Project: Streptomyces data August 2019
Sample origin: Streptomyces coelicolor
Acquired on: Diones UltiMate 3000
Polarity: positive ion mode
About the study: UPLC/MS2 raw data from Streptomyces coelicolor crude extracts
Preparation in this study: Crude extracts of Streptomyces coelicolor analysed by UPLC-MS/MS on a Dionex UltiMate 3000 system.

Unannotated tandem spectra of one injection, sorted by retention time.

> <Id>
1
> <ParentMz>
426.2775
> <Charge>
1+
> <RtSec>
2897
peak_mz    Abundance
147.056    49
161.072    68
175.087    399
176.071    63
177.066    668
189.066    135
206.190    151
232.206    184
233.189    86
234.185    226
250.217    88
363.244    86
366.255    84
376.239    99
377.224    79
380.270    297
381.254    109
391.239    72
394.249    899
408.265    768
409.249    422
426.276    999

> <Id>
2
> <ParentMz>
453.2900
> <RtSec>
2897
peak_mz    Abundance
220.108    200
234.186    233
418.249    135
435.275    67
436.260    999
453.288    135

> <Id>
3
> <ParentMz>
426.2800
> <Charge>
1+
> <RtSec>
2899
peak_mz    Abundance
161.071    84
175.086    401
176.071    94
177.066    698
189.066    124
206.190    156
232.206    182
233.191    91
234.185    192
248.201    64
250.217    51
363.244    108
366.253    75
376.237    100
377.220    111
380.269    301
381.254    124
391.238    68
394.249    847
408.265    812
409.249    515
426.276    999

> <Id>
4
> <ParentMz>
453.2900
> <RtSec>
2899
peak_mz    Abundance
220.109    223
234.185    255
319.238    60
408.267    81
418.248    182
435.276    64
436.260    999
453.290    145

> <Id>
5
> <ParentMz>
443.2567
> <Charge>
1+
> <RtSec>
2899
peak_mz    Abundance
161.071    147
175.087    107
177.066    702
178.073    132
187.050    857
201.066    29
205.061    34
219.076    66
237.087    169
411.232    89
425.254    37
443.254    999

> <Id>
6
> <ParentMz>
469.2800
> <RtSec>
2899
peak_mz    Abundance
79.944     21
174.868    27
189.852    26
190.097    37
191.106    40
192.114    110
204.114    55
230.093    137
380.233    55
408.227    41
424.252    28
441.286    57
469.282    999

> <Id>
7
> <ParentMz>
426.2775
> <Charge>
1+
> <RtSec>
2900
peak_mz    Abundance
161.071    62
175.087    350
176.071    48
177.066    579
189.066    90
206.190    163
232.206    168
233.190    60
234.185    207
248.201    44
250.217    62
363.241    85
366.254    77
376.241    93
377.221    94
380.270    292
381.255    76
391.238    59
394.249    867
408.265    758
409.249    450
426.276    999

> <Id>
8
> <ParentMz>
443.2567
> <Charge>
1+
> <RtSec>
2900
peak_mz    Abundance
161.071    161
175.087    83
177.066    807
178.073    161
187.050    999
201.066    35
205.061    37
219.076    72
237.088    121
411.228    109
425.254    33
443.255    975

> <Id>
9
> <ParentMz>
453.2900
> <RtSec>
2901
peak_mz    Abundance
220.108    215
234.185    227
319.239    71
408.266    70
418.247    140
435.277    79
436.260    999
453.286    123

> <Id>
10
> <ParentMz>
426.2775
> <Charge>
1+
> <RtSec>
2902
peak_mz    Abundance
135.056    63
161.071    99
175.087    397
176.071    80
177.066    675
189.066    144
206.190    172
232.206    238
233.191    79
234.186    238
250.218    74
363.243    97
366.254    91
376.238    103
377.217    91
380.269    330
381.254    102
391.240    67
394.249    895
408.265    851
409.249    520
426.276    999

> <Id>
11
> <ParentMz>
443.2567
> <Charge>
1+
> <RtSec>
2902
peak_mz    Abundance
161.071    133
175.087    85
177.066    748
178.073    147
187.050    883
205.061    27
219.076    52
237.087    147
411.228    85
425.252    29
443.254    999

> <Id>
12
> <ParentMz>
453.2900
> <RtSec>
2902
peak_mz    Abundance
204.077    54
220.109    172
234.185    213
418.250    171
435.276    59
436.260    999
453.287    112

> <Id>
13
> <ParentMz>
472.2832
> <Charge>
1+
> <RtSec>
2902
peak_mz    Abundance
83.937     50
177.170    46
187.051    71
204.113    57
206.093    440
207.039    48
230.093    212
266.113    99
454.274    65
472.281    999

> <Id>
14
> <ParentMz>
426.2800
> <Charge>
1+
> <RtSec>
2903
peak_mz    Abundance
161.071    101
175.087    426
176.070    91
177.066    630
189.066    119
206.191    188
232.207    216
233.191    69
234.186    250
248.202    59
250.216    85
363.244    86
366.256    91
376.237    121
377.218    100
380.270    345
381.255    132
391.239    67
394.249    941
408.265    907
409.249    508
426.276    999

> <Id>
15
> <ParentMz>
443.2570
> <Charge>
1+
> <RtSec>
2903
peak_mz    Abundance
161.071    148
175.087    105
177.066    734
178.073    132
187.050    821
219.077    58
237.087    141
411.227    96
425.250    51
443.255    999

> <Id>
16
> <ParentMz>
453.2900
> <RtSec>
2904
peak_mz    Abundance
220.108    190
234.185    230
408.266    34
418.250    159
435.277    36
436.260    999
453.285    140

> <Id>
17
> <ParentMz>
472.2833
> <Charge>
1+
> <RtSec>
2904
peak_mz    Abundance
187.051    57
204.114    67
206.092    389
230.093    168
266.115    43
304.192    38
402.744    45
444.145    41
454.272    175
472.281    999

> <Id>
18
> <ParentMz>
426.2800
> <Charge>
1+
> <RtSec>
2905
peak_mz    Abundance
147.056    53
161.071    79
175.087    400
176.071    87
177.066    711
189.066    112
206.190    150
232.206    195
233.191    67
234.186    236
250.216    99
363.245    115
366.256    77
376.238    102
377.223    81
380.270    316
381.254    100
391.239    76
394.249    866
408.265    803
409.249    504
426.276    999

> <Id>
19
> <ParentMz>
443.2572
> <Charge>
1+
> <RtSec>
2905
peak_mz    Abundance
161.071    127
175.087    122
177.066    763
178.074    185
187.051    910
201.066    48
219.077    57
237.087    149
411.230    88
425.248    64
443.255    999

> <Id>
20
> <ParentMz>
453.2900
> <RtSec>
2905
peak_mz    Abundance
204.078    32
220.108    202
234.185    248
319.239    42
408.264    71
418.249    177
435.275    64
436.261    999
453.288    158

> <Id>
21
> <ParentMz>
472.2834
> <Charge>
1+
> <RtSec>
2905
peak_mz    Abundance
59.008     32
172.087    47
187.051    53
204.113    65
206.092    439
230.093    159
266.113    81
350.413    40
454.268    140
472.281    999

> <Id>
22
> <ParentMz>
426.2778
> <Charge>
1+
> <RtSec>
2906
peak_mz    Abundance
161.071    71
175.087    412
176.071    90
177.066    643
189.066    125
206.191    185
232.206    200
233.190    79
234.185    240
250.216    86
327.207    49
363.243    82
366.253    84
376.239    96
377.219    68
380.270    279
381.254    125
391.238    63
394.249    859
408.265    838
409.249    470
426.276    999

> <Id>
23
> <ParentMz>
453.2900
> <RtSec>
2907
peak_mz    Abundance
204.078    30
220.108    248
234.186    186
319.238    43
408.264    42
418.249    156
435.274    107
436.260    999
453.288    157

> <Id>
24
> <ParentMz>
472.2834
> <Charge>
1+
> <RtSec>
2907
peak_mz    Abundance
121.991    46
130.841    38
172.086    43
187.050    75
204.114    69
206.092    387
230.093    180
454.270    186
472.281    999

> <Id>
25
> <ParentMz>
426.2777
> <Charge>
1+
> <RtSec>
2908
peak_mz    Abundance
161.071    89
175.087    400
176.071    96
177.066    673
189.066    158
206.190    176
232.206    233
233.190    98
234.185    221
250.217    82
349.227    61
363.243    101
366.254    80
376.239    106
377.218    95
380.269    360
381.253    117
391.234    69
394.249    914
408.265    834
409.249    505
426.276    999

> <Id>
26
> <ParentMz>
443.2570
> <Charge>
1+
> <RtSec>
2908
peak_mz    Abundance
161.071    132
175.087    119
177.066    740
178.074    153
187.050    935
201.066    56
219.076    74
237.088    100
411.228    77
425.245    73
443.255    999

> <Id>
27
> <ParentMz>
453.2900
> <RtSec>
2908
peak_mz    Abundance
202.099    33
220.108    183
234.185    236
258.088    31
319.240    39
373.673    32
408.264    35
418.250    208
436.260    999
453.287    153

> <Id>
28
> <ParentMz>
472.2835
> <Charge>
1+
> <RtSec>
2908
peak_mz    Abundance
94.885     38
154.999    46
195.773    43
204.114    47
206.092    511
230.093    90
266.114    46
267.111    47
269.914    49
289.326    49
391.784    47
424.258    49
454.270    171
472.281    999

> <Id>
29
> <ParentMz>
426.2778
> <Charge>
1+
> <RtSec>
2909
peak_mz    Abundance
135.056    57
161.071    61
175.087    382
176.071    66
177.066    699
189.066    123
206.191    164
232.206    196
233.190    82
234.185    211
250.217    74
363.244    68
366.254    76
376.240    107
377.218    74
380.270    305
381.254    86
391.237    75
394.249    807
408.265    765
409.249    440
426.276    999

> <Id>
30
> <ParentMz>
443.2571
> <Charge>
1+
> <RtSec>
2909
peak_mz    Abundance
161.071    145
175.087    132
177.066    741
178.073    153
187.050    999
201.066    77
219.077    60
237.087    125
411.228    77
425.249    61
443.255    982

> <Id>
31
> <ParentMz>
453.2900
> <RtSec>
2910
peak_mz    Abundance
86.115     32
220.109    223
234.186    203
302.224    32
313.253    36
354.659    32
398.866    37
418.248    139
436.260    999
453.287    171

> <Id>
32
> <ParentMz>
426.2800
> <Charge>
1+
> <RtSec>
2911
peak_mz    Abundance
135.056    52
161.071    69
175.087    388
176.071    67
177.066    690
189.066    134
206.190    158
232.206    196
233.190    80
234.185    221
250.217    76
363.242    77
366.254    82
376.237    130
377.220    78
380.270    303
381.255    95
391.238    83
394.249    936
408.265    769
409.249    480
426.276    999

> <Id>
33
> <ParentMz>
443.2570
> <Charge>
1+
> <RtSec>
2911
peak_mz    Abundance
161.071    132
175.087    119
177.066    736
178.073    161
187.050    942
201.066    56
205.061    57
219.077    55
237.087    101
411.227    74
425.245    71
443.255    999

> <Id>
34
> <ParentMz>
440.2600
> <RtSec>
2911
peak_mz    Abundance
70.006     19
81.085     21
163.087    33
175.087    477
177.067    94
201.067    122
250.181    83
412.258    39
440.255    999

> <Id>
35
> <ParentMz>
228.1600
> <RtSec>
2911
peak_mz    Abundance
55.935     54
57.058     94
70.066     98
95.086     31
105.935    87
114.972    120
119.976    32
123.946    98
128.951    264
135.946    53
136.953    34
146.961    214
159.092    31
163.940    999
181.951    849
186.957    131
196.206    298
204.113    756
224.201    121

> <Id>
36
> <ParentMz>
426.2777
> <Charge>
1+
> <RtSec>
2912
peak_mz    Abundance
161.071    80
175.087    374
176.071    75
177.066    622
189.066    118
206.191    177
232.206    214
233.190    90
234.185    167
248.201    56
250.216    93
363.243    89
366.252    80
376.239    89
377.220    64
380.270    305
381.253    110
391.240    64
394.249    840
408.265    750
409.249    460
426.276    999

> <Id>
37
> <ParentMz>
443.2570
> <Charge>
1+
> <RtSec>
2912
peak_mz    Abundance
161.071    124
175.087    138
177.066    670
178.074    161
187.050    886
201.066    50
205.061    36
219.077    54
223.169    36
237.087    83
411.228    68
425.244    61
443.255    999

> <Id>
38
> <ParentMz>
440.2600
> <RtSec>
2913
peak_mz    Abundance
163.087    67
175.087    578
177.066    79
201.066    127
219.076    21
250.180    72
412.260    82
440.255    999

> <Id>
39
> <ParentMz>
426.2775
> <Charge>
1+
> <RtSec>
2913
peak_mz    Abundance
161.071    66
175.087    370
176.071    80
177.066    566
189.066    113
206.191    130
232.206    197
233.190    66
234.185    156
248.201    53
250.216    70
363.242    73
366.253    56
376.240    81
377.218    77
380.270    252
381.252    93
391.237    73
394.249    778
408.265    673
409.249    462
426.276    999

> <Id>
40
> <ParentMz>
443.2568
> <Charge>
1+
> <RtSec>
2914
peak_mz    Abundance
161.071    126
175.087    161
177.066    708
178.073    148
187.050    852
201.065    65
205.060    30
219.076    43
237.087    100
411.231    53
425.244    84
443.254    999

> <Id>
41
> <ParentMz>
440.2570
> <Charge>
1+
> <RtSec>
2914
peak_mz    Abundance
124.040    18
161.071    17
163.088    58
175.087    541
177.067    66
201.066    113
250.181    69
380.232    19
412.260    78
422.248    18
440.255    999

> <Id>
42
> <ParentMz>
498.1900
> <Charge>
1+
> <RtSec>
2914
peak_mz    Abundance
81.923     34
284.116    68
297.124    35
304.118    48
306.058    36
319.131    51
333.140    38
392.160    79
396.048    46
404.160    135
450.167    72
464.183    387
465.190    999

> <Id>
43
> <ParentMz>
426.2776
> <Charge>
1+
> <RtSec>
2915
peak_mz    Abundance
161.071    58
175.087    318
176.070    52
177.066    458
189.066    96
206.190    134
232.206    174
233.190    56
234.185    148
248.201    48
250.217    52
363.244    60
366.254    52
376.238    70
377.224    42
380.269    193
381.254    58
391.239    42
394.249    554
408.265    562
409.249    290
426.276    999

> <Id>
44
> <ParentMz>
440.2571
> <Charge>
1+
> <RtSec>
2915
peak_mz    Abundance
161.071    19
163.087    50
175.087    540
177.067    48
201.066    114
250.181    66
380.234    19
412.260    66
440.255    999

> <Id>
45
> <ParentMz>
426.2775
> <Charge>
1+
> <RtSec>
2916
peak_mz    Abundance
161.071    48
175.087    307
176.071    40
177.066    324
189.066    53
206.191    89
232.206    197
233.190    36
234.185    126
248.202    30
250.217    41
363.242    51
366.254    43
376.239    41
377.218    39
380.270    166
381.253    61
391.239    38
394.249    413
408.265    472
409.249    202
426.276    999

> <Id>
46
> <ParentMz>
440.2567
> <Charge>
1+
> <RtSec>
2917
peak_mz    Abundance
161.070    18
163.087    33
175.087    524
177.066    36
201.066    109
210.184    17
250.180    58
394.250    17
412.258    62
422.245    41
440.255    999

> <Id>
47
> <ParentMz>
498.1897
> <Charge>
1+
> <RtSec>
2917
peak_mz    Abundance
284.116    113
304.118    42
319.128    90
391.153    39
392.160    119
404.160    135
406.178    42
450.166    125
464.182    435
465.125    32
465.190    999

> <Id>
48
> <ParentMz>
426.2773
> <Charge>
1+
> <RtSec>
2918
peak_mz    Abundance
161.071    37
175.087    250
176.070    26
177.066    234
189.066    40
196.205    20
206.190    61
232.206    180
233.191    27
234.185    86
250.217    26
363.243    27
366.254    28
376.239    31
377.219    25
380.270    103
381.253    33
391.238    25
394.249    263
408.265    327
409.249    145
426.276    999

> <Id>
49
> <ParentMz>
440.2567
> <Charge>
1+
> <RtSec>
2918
peak_mz    Abundance
124.040    16
163.086    56
175.087    493
177.066    39
201.066    109
250.180    62
412.259    70
422.246    16
440.255    999

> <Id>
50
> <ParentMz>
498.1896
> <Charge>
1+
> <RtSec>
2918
peak_mz    Abundance
283.107    32
284.116    87
304.118    90
319.128    38
392.161    113
404.160    101
406.175    90
450.167    87
464.182    382
465.190    999

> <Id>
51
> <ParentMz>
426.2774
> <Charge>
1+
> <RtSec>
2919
peak_mz    Abundance
161.071    32
175.087    251
176.071    16
177.066    183
189.066    31
206.191    53
224.201    21
232.206    181
233.190    20
234.185    72
250.217    22
363.245    22
366.254    24
376.239    25
377.218    21
380.270    81
381.254    35
391.237    22
394.249    203
408.265    282
409.249    110
426.275    999

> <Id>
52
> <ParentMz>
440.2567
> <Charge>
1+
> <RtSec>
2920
peak_mz    Abundance
161.072    33
163.086    59
175.087    495
177.066    30
201.066    130
250.180    61
412.261    80
440.255    999

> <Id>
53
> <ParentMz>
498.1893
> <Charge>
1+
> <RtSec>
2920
peak_mz    Abundance
284.116    104
297.126    42
299.138    47
304.119    49
319.129    122
389.151    33
392.164    105
404.161    156
406.175    60
450.167    178
464.182    392
465.190    999

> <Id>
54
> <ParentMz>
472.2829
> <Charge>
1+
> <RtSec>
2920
peak_mz    Abundance
91.012     30
187.050    75
198.884    40
204.114    54
206.093    832
230.093    249
268.178    34
279.771    35
399.049    35
424.257    49
454.271    79
472.282    999

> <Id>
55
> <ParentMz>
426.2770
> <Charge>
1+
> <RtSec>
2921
peak_mz    Abundance
161.071    33
175.087    203
176.071    13
177.066    156
189.067    23
196.206    15
206.191    43
224.201    11
232.206    184
234.186    57
250.217    15
363.243    21
366.255    21
376.240    19
377.225    16
380.269    62
381.254    23
391.239    15
394.249    145
408.265    238
409.248    79
426.276    999

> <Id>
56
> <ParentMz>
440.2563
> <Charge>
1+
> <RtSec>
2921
peak_mz    Abundance
124.039    18
161.071    34
163.087    62
175.087    526
177.067    33
201.066    108
250.180    82
412.259    82
422.244    28
440.255    999

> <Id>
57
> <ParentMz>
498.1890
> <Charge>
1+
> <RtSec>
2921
peak_mz    Abundance
284.113    41
304.118    50
319.129    41
391.152    38
392.160    135
404.161    57
450.164    41
464.181    320
465.124    42
465.191    999

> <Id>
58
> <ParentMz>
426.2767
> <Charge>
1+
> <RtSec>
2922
peak_mz    Abundance
135.056    13
161.071    24
175.087    193
176.071    12
177.066    131
189.066    18
196.206    12
206.190    42
232.206    174
233.190    18
234.185    52
248.201    12
250.217    12
366.254    13
376.240    20
377.219    14
380.269    50
381.254    18
394.249    130
408.265    222
409.249    63
426.275    999

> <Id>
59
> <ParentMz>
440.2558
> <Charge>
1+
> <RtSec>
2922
peak_mz    Abundance
124.040    15
161.071    30
163.087    50
175.087    475
177.066    31
201.066    106
250.180    69
380.235    28
412.261    71
422.248    25
440.255    999

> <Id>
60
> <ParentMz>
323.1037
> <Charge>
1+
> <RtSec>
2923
peak_mz    Abundance
263.081    895
281.092    829
309.087    999
323.103    263

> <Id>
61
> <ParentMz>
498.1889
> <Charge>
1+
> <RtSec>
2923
peak_mz    Abundance
68.016     60
118.860    50
128.999    52
205.120    63
250.199    52
258.135    55
271.848    54
284.118    109
319.128    65
369.121    57
392.158    91
404.159    84
450.166    71
464.182    446
465.191    999
483.079    76

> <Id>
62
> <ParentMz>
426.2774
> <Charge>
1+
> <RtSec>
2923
peak_mz    Abundance
161.071    26
175.087    212
176.070    15
177.066    138
189.066    21
196.207    13
206.191    40
232.206    201
233.192    16
234.185    61
250.215    15
363.243    15
366.252    15
376.240    22
377.223    11
380.270    57
381.255    18
391.239    13
394.249    130
408.265    237
409.248    65
426.275    999

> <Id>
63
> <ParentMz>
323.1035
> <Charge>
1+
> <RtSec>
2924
peak_mz    Abundance
263.082    897
281.092    912
309.087    999
323.103    279
